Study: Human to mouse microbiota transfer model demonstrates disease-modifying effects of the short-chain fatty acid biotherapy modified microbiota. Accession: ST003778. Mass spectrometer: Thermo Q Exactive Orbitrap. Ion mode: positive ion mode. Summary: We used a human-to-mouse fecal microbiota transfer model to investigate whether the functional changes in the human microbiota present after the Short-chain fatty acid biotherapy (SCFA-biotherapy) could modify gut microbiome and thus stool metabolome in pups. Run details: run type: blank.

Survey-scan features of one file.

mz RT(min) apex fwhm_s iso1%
101.984 26.25 1.4e5 121 -
212.015 26.25 1.3e5 28 -
204.901 26.28 1.1e5 163 -
303.929 26.30 1.7e5 115 -
212.056 26.35 2.9e5 13 -
173.081 26.35 1.1e5 19 -
212.124 26.36 3.2e5 16 -
212.139 26.36 1.8e5 9 -
114.956 26.36 1.5e5 137 -
88.076 26.38 1.6e5 16 -
212.129 26.39 4.2e5 18 -
281.922 26.41 2.2e5 371 -
280.887 26.41 1.1e5 98 -
212.112 26.43 3.1e5 22 -
215.950 26.43 1.2e5 87 -
116.002 26.44 4.3e5 376 -
259.940 26.44 1.6e5 142 -
321.940 26.44 1.5e5 126 -
264.910 26.48 9.7e4 59 -
212.057 26.62 4.5e5 3 -
252.048 26.64 1.2e5 22 -
132.966 26.65 1.6e5 103 -
102.022 26.65 1.1e5 45 -
428.796 26.67 8.8e4 79 -
170.926 26.72 1.8e5 192 -
166.051 26.72 9.5e4 27 -
212.056 26.75 3.8e5 9 -
212.181 26.75 1.2e5 11 -
182.024 26.81 3.0e5 229 -
434.813 26.93 9.0e4 35 -
257.150 26.94 1.8e5 228 -
308.886 26.94 1.0e5 21 -
212.011 26.97 1.2e5 5 -
166.051 27.02 1.9e5 22 -
212.020 27.02 1.0e5 8 -
143.030 27.04 3.6e5 117 -
159.008 27.04 2.6e5 137 -
290.089 27.05 2.0e5 14 -
193.095 27.07 4.0e5 6 -
289.096 27.07 3.1e5 244 -
